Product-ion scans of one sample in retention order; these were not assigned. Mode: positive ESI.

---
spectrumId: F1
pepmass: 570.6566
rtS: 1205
m_z: [371.372, 372.267, 551.520, 553.438, 554.471]
I: [10, 3, 4, 100, 30]

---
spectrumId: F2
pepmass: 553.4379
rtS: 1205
m_z: [161.108, 177.206, 183.168, 221.200, 223.202, 227.130, 265.164, 271.130, 272.235, 283.218, 309.293, 315.262, 316.330, 327.272, 353.343, 359.066, 371.336, 372.460, 377.438, 421.467, 447.306, 465.371, 466.530, 509.420, 510.584, 533.527]
I: [4, 23, 4, 17, 3, 3, 16, 13, 3, 7, 8, 18, 3, 6, 8, 2, 100, 16, 2, 3, 4, 18, 7, 18, 3, 2]

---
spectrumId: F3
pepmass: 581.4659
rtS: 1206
m_z: [139.160, 177.230, 221.057, 239.178, 255.299, 265.304, 266.265, 283.344, 299.372, 309.225, 327.397, 342.818, 344.356, 353.345, 370.777, 371.383, 372.363, 405.498, 449.526, 475.100, 493.506, 494.561, 536.023, 537.529, 538.581, 561.491, 562.552, 563.347]
I: [3, 28, 21, 4, 5, 24, 4, 11, 53, 14, 15, 8, 8, 20, 7, 100, 14, 4, 7, 4, 49, 6, 4, 28, 8, 4, 4, 4]

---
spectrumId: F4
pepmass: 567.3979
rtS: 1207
m_z: [133.128, 175.176, 177.165, 178.206, 197.093, 221.218, 265.168, 266.195, 285.297, 286.305, 309.223, 327.284, 329.217, 330.299, 353.307, 354.427, 371.260, 372.264, 373.243, 391.456, 435.471, 461.315, 479.459, 480.539, 523.377, 524.503, 547.671, 549.095]
I: [36, 2, 31, 2, 2, 20, 26, 2, 56, 7, 12, 9, 49, 9, 10, 2, 100, 15, 5, 4, 6, 4, 39, 7, 26, 7, 2, 3]

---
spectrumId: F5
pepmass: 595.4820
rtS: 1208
m_z: [133.138, 177.159, 221.216, 223.172, 265.223, 267.264, 283.321, 309.190, 311.339, 313.355, 327.364, 353.255, 357.263, 358.274, 371.251, 372.253, 399.085, 401.226, 419.393, 463.443, 489.408, 507.464, 508.565, 551.485, 552.527, 575.381, 576.381, 577.305]
I: [37, 35, 23, 3, 25, 7, 11, 16, 5, 57, 8, 12, 51, 10, 100, 16, 4, 4, 3, 6, 4, 35, 10, 28, 6, 17, 3, 7]

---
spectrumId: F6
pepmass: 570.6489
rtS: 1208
m_z: [371.345, 372.384, 551.423, 553.419, 554.458]
I: [11, 4, 5, 100, 34]

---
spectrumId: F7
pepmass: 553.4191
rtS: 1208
m_z: [133.107, 175.077, 177.166, 178.223, 183.081, 221.259, 226.981, 265.186, 266.239, 271.302, 283.206, 309.257, 315.242, 316.257, 327.267, 353.306, 359.281, 371.314, 372.352, 377.393, 421.421, 447.161, 465.443, 466.434, 509.343, 510.478, 533.541, 535.667]
I: [32, 3, 28, 3, 4, 16, 5, 16, 2, 22, 7, 11, 21, 3, 9, 7, 3, 100, 15, 3, 5, 3, 24, 6, 14, 5, 4, 3]

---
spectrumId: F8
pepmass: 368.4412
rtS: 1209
m_z: [97.109, 121.132, 139.077, 147.055, 149.127, 160.961, 165.217, 167.168, 169.139, 171.218, 181.152, 189.189, 195.211, 199.154, 203.208, 207.181, 221.275, 223.253, 255.116, 263.304, 333.358, 334.281, 348.407, 350.420, 368.444]
I: [10, 4, 4, 4, 5, 4, 3, 4, 2, 3, 6, 5, 3, 5, 2, 8, 6, 2, 3, 3, 71, 5, 2, 100, 3]

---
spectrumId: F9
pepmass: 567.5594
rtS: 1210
m_z: [133.074, 161.100, 177.226, 197.197, 221.203, 222.239, 239.224, 241.268, 265.259, 283.311, 285.214, 286.260, 309.323, 327.242, 329.245, 330.262, 353.298, 371.322, 372.297, 373.279, 391.420, 435.443, 461.263, 479.396, 480.511, 523.448, 524.486, 549.338]
I: [37, 7, 41, 3, 24, 2, 3, 7, 31, 10, 55, 10, 16, 9, 48, 9, 14, 100, 14, 5, 4, 6, 3, 35, 8, 28, 8, 4]

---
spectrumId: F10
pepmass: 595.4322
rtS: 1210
m_z: [133.139, 177.210, 221.132, 265.242, 266.166, 269.332, 283.321, 309.258, 310.357, 313.260, 314.354, 327.211, 353.339, 357.267, 371.369, 372.439, 399.408, 400.913, 419.465, 463.459, 489.203, 507.416, 508.438, 551.495, 552.632, 575.467, 576.388, 577.447]
I: [37, 37, 22, 24, 4, 8, 15, 17, 4, 54, 8, 9, 13, 51, 100, 13, 4, 6, 5, 7, 5, 32, 9, 30, 10, 14, 5, 7]

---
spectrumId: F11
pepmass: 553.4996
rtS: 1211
m_z: [133.122, 161.175, 177.112, 183.236, 221.229, 227.148, 265.201, 267.282, 271.273, 272.321, 283.336, 309.223, 315.239, 316.274, 327.332, 353.359, 359.146, 371.216, 372.222, 377.330, 421.472, 447.258, 465.464, 466.501, 509.325, 510.484, 533.490, 535.097]
I: [32, 5, 30, 6, 19, 6, 21, 3, 23, 4, 8, 11, 25, 6, 9, 11, 3, 100, 17, 3, 5, 5, 30, 6, 14, 5, 3, 4]

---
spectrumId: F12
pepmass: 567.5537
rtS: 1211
m_z: [133.128, 177.194, 221.178, 241.286, 255.256, 265.135, 281.299, 283.289, 285.239, 286.311, 309.303, 327.238, 329.160, 330.306, 353.274, 371.277, 372.362, 373.298, 435.507, 479.449, 480.449, 523.443, 524.539, 547.497, 548.725, 549.454, 550.493, 551.496]
I: [37, 39, 21, 7, 13, 23, 11, 11, 49, 7, 23, 12, 54, 9, 11, 100, 18, 5, 8, 35, 8, 28, 7, 8, 8, 9, 5, 17]

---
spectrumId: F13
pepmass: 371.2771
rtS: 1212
m_z: [89.050, 133.107, 134.130, 175.053, 177.197, 178.130, 221.182, 222.273, 239.182, 265.180, 266.314, 283.278, 327.245, 328.306, 353.226, 354.182]
I: [27, 100, 5, 3, 71, 2, 25, 4, 5, 21, 3, 30, 15, 4, 14, 4]

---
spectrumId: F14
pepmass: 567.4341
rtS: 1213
m_z: [133.169, 161.103, 177.124, 179.206, 205.233, 221.140, 239.274, 265.156, 283.343, 285.184, 309.289, 327.231, 329.208, 330.332, 353.208, 371.310, 372.370, 373.275, 391.465, 435.409, 461.350, 479.416, 480.478, 523.465, 524.627, 547.338, 549.384]
I: [37, 5, 37, 2, 2, 24, 3, 22, 8, 52, 16, 10, 53, 9, 15, 100, 13, 4, 4, 7, 3, 35, 10, 27, 4, 3, 3]

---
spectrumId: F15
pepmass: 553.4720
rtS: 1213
m_z: [117.113, 133.153, 161.152, 177.138, 183.044, 221.099, 223.215, 227.197, 265.244, 267.328, 271.214, 272.283, 283.215, 309.286, 315.280, 316.333, 327.328, 353.295, 358.994, 371.318, 372.341, 377.442, 421.415, 447.255, 465.388, 466.439, 509.497, 510.498]
I: [3, 32, 5, 26, 5, 16, 3, 3, 19, 4, 32, 3, 7, 11, 26, 4, 6, 9, 4, 100, 15, 3, 4, 4, 27, 7, 18, 5]

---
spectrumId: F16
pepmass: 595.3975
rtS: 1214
m_z: [133.089, 161.186, 177.182, 221.236, 222.160, 265.227, 283.310, 309.257, 313.329, 314.251, 327.295, 353.304, 357.253, 358.424, 371.301, 372.381, 401.098, 419.507, 489.282, 505.666, 507.430, 508.520, 551.615, 552.559, 575.397, 576.542, 577.459, 578.499]
I: [29, 6, 40, 20, 3, 23, 18, 17, 51, 9, 13, 13, 49, 9, 100, 12, 6, 6, 5, 4, 36, 12, 33, 9, 21, 6, 7, 4]

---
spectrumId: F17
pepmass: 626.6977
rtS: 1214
m_z: [283.309, 284.288, 415.344, 589.405, 607.523, 609.420, 610.424, 611.509]
I: [54, 11, 5, 3, 2, 100, 35, 3]

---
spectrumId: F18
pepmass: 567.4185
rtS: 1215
m_z: [117.145, 133.130, 177.218, 178.106, 221.177, 239.234, 255.308, 265.215, 266.087, 283.292, 285.257, 309.281, 327.340, 329.262, 330.271, 353.360, 371.291, 372.283, 373.225, 435.427, 461.135, 479.487, 480.565, 523.419, 524.498, 547.451, 548.656, 549.384]
I: [4, 37, 40, 3, 24, 3, 3, 26, 3, 8, 59, 17, 12, 51, 9, 10, 100, 18, 4, 5, 3, 37, 8, 29, 9, 4, 3, 3]

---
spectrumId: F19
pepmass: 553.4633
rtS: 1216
m_z: [133.170, 161.186, 177.192, 183.150, 221.159, 227.257, 265.261, 283.300, 309.151, 315.168, 316.316, 327.257, 353.336, 359.100, 371.272, 372.337, 421.487, 447.240, 465.378, 466.414, 509.495, 510.486, 535.443]
I: [30, 5, 30, 4, 17, 3, 19, 10, 13, 33, 3, 6, 10, 3, 100, 14, 5, 2, 24, 6, 18, 6, 3]

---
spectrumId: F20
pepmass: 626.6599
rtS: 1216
m_z: [327.259, 368.402, 415.377, 589.403, 607.547, 609.499, 610.439, 611.514]
I: [2, 3, 6, 5, 3, 100, 29, 6]

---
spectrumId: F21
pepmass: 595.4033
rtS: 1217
m_z: [177.172, 178.173, 179.185, 265.201, 266.325, 267.304, 283.353, 309.235, 313.290, 314.240, 327.208, 353.436, 357.218, 358.348, 371.357, 372.378, 399.402, 401.238, 419.415, 463.513, 507.455, 508.609, 551.489, 552.463, 575.499, 576.605, 577.477, 578.581]
I: [30, 4, 4, 26, 5, 8, 16, 18, 59, 7, 15, 17, 57, 10, 100, 17, 5, 5, 5, 10, 37, 13, 31, 11, 29, 10, 27, 12]

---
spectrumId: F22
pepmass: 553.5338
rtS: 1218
m_z: [117.143, 133.072, 161.209, 177.213, 183.061, 221.123, 227.097, 265.148, 267.296, 271.245, 272.214, 283.237, 309.302, 315.292, 316.314, 327.261, 353.223, 358.889, 371.319, 372.401, 377.399, 421.415, 447.209, 465.406, 466.456, 509.517, 510.488, 535.342]
I: [4, 33, 6, 31, 4, 19, 3, 25, 3, 36, 5, 8, 15, 39, 4, 5, 9, 3, 100, 15, 4, 4, 5, 28, 8, 27, 3, 3]

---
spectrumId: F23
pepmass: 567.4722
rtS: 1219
m_z: [133.149, 161.169, 221.180, 223.193, 239.288, 265.156, 266.120, 283.230, 285.232, 286.288, 309.229, 327.389, 329.234, 330.300, 353.317, 354.402, 371.381, 372.335, 373.115, 391.478, 461.438, 479.359, 480.516, 523.492, 524.587, 547.381, 548.573, 549.498]
I: [42, 7, 22, 3, 3, 27, 4, 8, 52, 8, 14, 13, 46, 7, 9, 3, 100, 12, 4, 4, 5, 37, 8, 31, 7, 3, 3, 5]

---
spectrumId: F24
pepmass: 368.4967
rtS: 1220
m_z: [135.107, 151.196, 163.102, 177.213, 179.172, 185.204, 207.219, 221.189, 231.218, 249.270, 253.214, 263.271, 350.422, 351.313, 352.342]
I: [3, 2, 2, 2, 5, 2, 2, 9, 3, 4, 3, 3, 100, 61, 10]

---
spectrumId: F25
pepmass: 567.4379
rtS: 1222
m_z: [117.107, 133.124, 134.170, 175.188, 221.185, 239.168, 265.219, 283.323, 285.274, 309.273, 327.357, 329.261, 330.240, 353.231, 371.272, 372.285, 391.320, 417.480, 435.408, 461.230, 479.520, 480.534, 505.293, 523.393, 524.462, 547.398, 548.566, 549.406]
I: [5, 39, 2, 3, 24, 6, 21, 11, 52, 14, 11, 52, 10, 12, 100, 14, 4, 3, 4, 5, 36, 9, 3, 32, 8, 8, 4, 3]

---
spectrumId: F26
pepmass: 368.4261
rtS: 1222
m_z: [81.007, 105.144, 111.145, 119.079, 123.127, 135.175, 139.126, 153.095, 161.210, 167.209, 179.206, 183.109, 193.233, 197.107, 207.169, 213.188, 231.208, 233.257, 253.281, 291.276, 315.345, 333.381, 334.383, 351.387]
I: [3, 3, 17, 3, 2, 4, 5, 3, 4, 5, 14, 3, 12, 3, 5, 6, 7, 5, 3, 2, 39, 95, 8, 100]

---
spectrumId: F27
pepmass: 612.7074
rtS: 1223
m_z: [221.270, 267.316, 269.293, 284.354, 327.373, 357.384, 371.294, 384.311, 385.391, 415.420, 575.483, 576.588, 577.548, 578.628, 593.470, 594.447, 595.551, 596.561, 597.633, 610.590]
I: [3, 3, 3, 2, 4, 2, 4, 9, 3, 20, 5, 3, 9, 2, 11, 5, 100, 37, 6, 3]

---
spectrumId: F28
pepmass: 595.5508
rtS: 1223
m_z: [221.190, 265.275, 267.195, 269.285, 283.188, 309.243, 310.340, 311.384, 313.385, 353.383, 354.381, 357.212, 358.302, 371.218, 372.323, 399.459, 401.156, 463.551, 489.460, 507.485, 508.468, 551.458, 552.452, 575.522, 576.417, 577.536, 578.576, 585.597]
I: [28, 28, 5, 99, 17, 16, 3, 5, 54, 11, 4, 61, 12, 100, 14, 5, 12, 10, 4, 20, 8, 33, 7, 29, 12, 78, 24, 7]

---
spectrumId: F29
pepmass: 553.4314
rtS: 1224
m_z: [133.156, 161.126, 177.227, 221.123, 227.048, 265.104, 266.217, 271.219, 272.255, 283.330, 309.274, 310.270, 315.283, 316.382, 327.328, 353.255, 359.137, 371.318, 372.433, 377.396, 447.348, 465.396, 466.294, 509.521, 510.598, 535.291]
I: [40, 8, 42, 24, 5, 23, 4, 38, 6, 8, 16, 2, 43, 7, 7, 10, 2, 100, 15, 2, 4, 35, 7, 23, 7, 4]

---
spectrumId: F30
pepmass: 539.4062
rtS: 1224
m_z: [133.084, 212.979, 221.144, 222.249, 227.222, 228.256, 257.272, 265.206, 266.318, 283.297, 301.294, 302.374, 309.246, 310.171, 327.344, 345.230, 353.229, 363.346, 371.312, 372.321, 389.395, 407.486, 433.409, 451.407, 452.548, 495.449, 496.520, 521.461]
I: [42, 8, 21, 2, 100, 14, 47, 25, 2, 9, 45, 8, 16, 3, 8, 7, 11, 4, 100, 14, 6, 5, 6, 35, 8, 22, 3, 8]

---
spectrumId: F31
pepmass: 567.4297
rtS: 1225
m_z: [133.177, 178.124, 221.127, 223.145, 265.259, 283.294, 285.309, 286.326, 309.231, 327.305, 329.269, 330.394, 353.199, 354.377, 371.339, 372.415, 373.384, 417.281, 435.458, 459.499, 461.294, 479.471, 480.556, 523.523, 524.565, 547.233, 548.821, 549.513]
I: [33, 3, 18, 3, 21, 11, 44, 7, 14, 24, 40, 6, 11, 3, 100, 18, 5, 3, 4, 2, 3, 35, 6, 22, 9, 8, 6, 8]

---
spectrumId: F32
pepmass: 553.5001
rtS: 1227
m_z: [133.083, 161.196, 177.216, 183.114, 221.220, 222.198, 227.099, 265.223, 266.283, 271.337, 272.231, 283.133, 309.292, 315.313, 316.237, 327.353, 353.189, 358.916, 371.265, 372.340, 377.443, 421.461, 447.228, 465.455, 466.529, 509.461, 510.424, 535.359]
I: [37, 5, 31, 4, 20, 3, 5, 23, 3, 40, 4, 6, 11, 40, 6, 5, 11, 3, 100, 17, 2, 5, 4, 30, 7, 23, 6, 3]

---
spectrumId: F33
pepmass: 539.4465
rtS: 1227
m_z: [133.146, 134.165, 161.199, 177.150, 213.088, 221.208, 227.287, 257.206, 258.301, 265.254, 283.308, 301.170, 302.276, 309.219, 327.198, 345.150, 353.250, 363.345, 371.326, 372.425, 389.224, 407.442, 433.447, 451.383, 452.454, 495.388, 496.518, 521.425]
I: [41, 3, 10, 38, 8, 24, 50, 47, 6, 26, 7, 46, 8, 17, 8, 8, 11, 3, 100, 17, 3, 9, 4, 35, 9, 26, 4, 5]

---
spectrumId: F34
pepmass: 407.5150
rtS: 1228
m_z: [360.426, 361.420, 388.448]
I: [100, 23, 4]

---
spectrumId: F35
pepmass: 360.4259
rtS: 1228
m_z: [341.409, 344.413]
I: [12, 100]

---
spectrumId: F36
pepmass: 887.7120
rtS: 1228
m_z: [259.261, 345.215, 368.430, 431.299, 432.322, 552.270, 603.452, 686.524, 707.047, 724.486, 749.874, 784.052, 784.903, 792.872, 827.020, 828.063, 835.933, 836.700, 845.810, 846.893, 850.550, 851.616, 853.510, 867.989, 868.922, 869.851, 870.968, 885.690]
I: [17, 22, 21, 22, 14, 25, 21, 14, 15, 18, 21, 43, 15, 30, 58, 22, 55, 30, 26, 16, 15, 17, 14, 53, 39, 100, 27, 40]

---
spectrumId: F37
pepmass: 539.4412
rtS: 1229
m_z: [133.098, 161.159, 177.216, 213.218, 221.253, 227.287, 257.243, 258.256, 265.224, 266.161, 283.227, 301.214, 302.289, 309.337, 327.292, 345.310, 353.278, 363.369, 371.306, 372.377, 389.294, 407.477, 433.274, 451.365, 452.478, 495.488, 496.557, 521.363]
I: [42, 9, 42, 6, 24, 33, 49, 7, 29, 3, 7, 48, 9, 13, 7, 5, 13, 3, 100, 15, 3, 8, 5, 34, 7, 25, 9, 5]

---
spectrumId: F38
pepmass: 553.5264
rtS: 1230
m_z: [177.147, 183.130, 221.263, 227.251, 239.096, 265.199, 266.259, 271.299, 283.215, 309.245, 315.257, 316.189, 327.332, 353.387, 359.161, 371.275, 372.325, 377.351, 421.497, 447.183, 465.494, 466.419, 509.352, 510.519, 535.191]
I: [33, 4, 24, 5, 2, 22, 3, 41, 7, 13, 39, 7, 9, 11, 5, 100, 13, 2, 3, 4, 35, 8, 26, 5, 5]

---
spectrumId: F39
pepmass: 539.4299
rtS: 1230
m_z: [117.140, 133.115, 161.116, 177.158, 213.194, 221.137, 257.221, 258.276, 265.143, 283.288, 301.215, 302.275, 309.240, 327.240, 345.320, 353.330, 371.322, 372.449, 389.262, 407.455, 433.285, 451.386, 452.350, 495.436, 496.571, 503.426, 521.350, 523.498]
I: [7, 41, 8, 38, 7, 22, 41, 9, 23, 8, 46, 8, 16, 10, 5, 10, 100, 12, 5, 5, 6, 34, 6, 23, 5, 9, 10, 8]

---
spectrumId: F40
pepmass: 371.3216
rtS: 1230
m_z: [90.116, 133.127, 175.204, 177.135, 178.207, 179.069, 221.131, 227.173, 239.120, 265.140, 283.270, 310.310, 327.378, 353.295, 354.334]
I: [2, 100, 5, 96, 8, 2, 29, 3, 3, 28, 36, 3, 29, 18, 8]

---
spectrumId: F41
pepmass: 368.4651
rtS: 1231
m_z: [137.152, 153.196, 161.186, 163.188, 165.144, 167.180, 171.124, 179.111, 185.231, 207.225, 211.216, 221.227, 223.276, 235.204, 249.255, 251.163, 333.335, 348.700, 350.400, 351.345, 352.240, 366.380]
I: [2, 4, 5, 4, 4, 3, 3, 4, 2, 6, 2, 3, 2, 6, 6, 2, 55, 2, 100, 85, 10, 3]

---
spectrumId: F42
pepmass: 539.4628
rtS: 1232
m_z: [117.143, 177.122, 213.077, 221.145, 227.193, 228.240, 257.248, 265.200, 266.278, 283.307, 301.252, 302.334, 309.293, 327.294, 344.987, 353.306, 363.448, 371.289, 372.342, 407.426, 433.249, 451.467, 452.543, 495.429, 496.394, 521.312]
I: [4, 39, 6, 20, 19, 3, 51, 27, 2, 10, 49, 6, 15, 6, 5, 11, 5, 100, 12, 6, 6, 32, 9, 26, 7, 4]

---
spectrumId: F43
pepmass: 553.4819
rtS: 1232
m_z: [131.155, 133.081, 161.113, 175.086, 183.089, 221.229, 227.169, 265.146, 271.174, 272.286, 283.174, 284.228, 309.306, 315.289, 316.311, 327.277, 353.276, 359.224, 371.314, 372.388, 447.332, 465.451, 466.497, 509.456, 510.596, 533.154, 534.385, 535.270]
I: [2, 35, 5, 3, 3, 20, 5, 16, 40, 6, 10, 2, 11, 43, 7, 8, 10, 4, 100, 14, 3, 28, 9, 27, 4, 3, 3, 4]

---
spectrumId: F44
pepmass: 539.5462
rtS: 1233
m_z: [133.153, 161.199, 177.176, 221.136, 227.267, 257.207, 258.302, 265.163, 283.304, 301.291, 309.295, 327.316, 345.156, 353.195, 363.385, 371.347, 372.392, 389.219, 407.454, 433.294, 451.398, 452.423, 495.486, 496.464, 503.567, 520.578, 521.404, 523.549]
I: [40, 7, 37, 22, 50, 50, 6, 28, 7, 54, 18, 9, 8, 10, 4, 100, 18, 3, 6, 5, 33, 7, 24, 9, 7, 3, 9, 7]

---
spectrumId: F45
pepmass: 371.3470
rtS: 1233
m_z: [133.165, 134.161, 175.178, 177.116, 221.279, 239.240, 265.230, 266.233, 283.313, 284.354, 327.326, 328.302, 353.384]
I: [100, 7, 5, 96, 20, 5, 29, 3, 53, 7, 41, 3, 26]

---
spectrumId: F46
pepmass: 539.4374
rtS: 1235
m_z: [133.149, 134.148, 161.211, 175.193, 177.172, 213.167, 221.209, 223.206, 257.253, 265.282, 266.308, 283.224, 301.153, 302.185, 309.240, 327.334, 345.040, 353.313, 371.272, 372.269, 389.375, 407.453, 433.275, 451.440, 452.501, 495.394, 496.497, 521.375]
I: [44, 4, 7, 2, 36, 6, 23, 3, 58, 27, 3, 9, 45, 7, 16, 10, 8, 12, 100, 15, 2, 5, 2, 37, 7, 24, 8, 3]

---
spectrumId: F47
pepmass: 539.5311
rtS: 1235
m_z: [117.132, 133.160, 177.194, 213.111, 221.148, 227.227, 257.289, 258.322, 265.201, 283.303, 301.215, 302.165, 309.250, 327.276, 345.106, 353.305, 371.264, 372.308, 407.430, 433.069, 451.464, 452.546, 495.367, 496.447, 503.385, 521.314, 522.324, 523.420]
I: [6, 41, 35, 7, 22, 43, 51, 6, 25, 8, 49, 7, 15, 10, 8, 12, 100, 13, 6, 6, 38, 9, 24, 5, 5, 11, 4, 7]

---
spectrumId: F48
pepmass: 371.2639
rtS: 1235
m_z: [131.027, 133.160, 177.160, 178.140, 195.233, 221.252, 239.245, 265.171, 283.348, 327.200, 328.290, 353.389]
I: [3, 97, 100, 6, 3, 21, 8, 37, 33, 41, 4, 20]

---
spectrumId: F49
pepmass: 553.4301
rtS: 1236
m_z: [117.088, 161.179, 177.106, 178.120, 179.180, 221.210, 222.243, 227.161, 239.153, 265.165, 271.250, 283.277, 309.300, 315.290, 316.232, 327.318, 353.382, 371.225, 372.360, 377.420, 421.407, 447.125, 465.545, 507.760, 509.358, 510.429, 533.468, 535.373]
I: [5, 4, 28, 3, 3, 19, 3, 6, 2, 18, 33, 10, 12, 31, 4, 12, 13, 100, 16, 3, 5, 3, 26, 3, 19, 7, 2, 5]

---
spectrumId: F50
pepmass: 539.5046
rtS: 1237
m_z: [134.148, 169.206, 177.081, 178.132, 213.078, 221.135, 227.214, 228.265, 257.249, 265.213, 266.229, 283.275, 301.203, 302.300, 309.269, 327.298, 345.106, 353.290, 363.417, 371.252, 372.266, 407.294, 433.184, 451.460, 452.537, 495.377, 496.534, 521.338]
I: [2, 2, 38, 4, 6, 21, 16, 3, 53, 26, 2, 7, 51, 6, 15, 7, 5, 11, 4, 100, 16, 5, 4, 37, 8, 25, 8, 4]

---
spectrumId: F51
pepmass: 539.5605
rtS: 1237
m_z: [117.151, 133.150, 161.118, 213.078, 221.102, 227.240, 257.215, 265.299, 283.257, 301.226, 302.314, 309.185, 310.246, 327.311, 345.234, 353.333, 371.309, 372.356, 407.337, 451.381, 452.514, 495.407, 496.522, 503.525, 520.650, 521.439, 522.384, 523.539]
I: [5, 46, 9, 7, 20, 38, 57, 27, 8, 48, 7, 16, 4, 11, 6, 12, 100, 15, 5, 33, 7, 26, 9, 5, 4, 10, 5, 10]

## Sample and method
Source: Natrarchaeobius haloalkaliphilus
MS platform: LTQ XL
This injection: material: archaeal biomass lipid extract; setting: hypersaline lake isolate
Dataset: Lipidome of archaea From Hypersaline Lakes2
Repository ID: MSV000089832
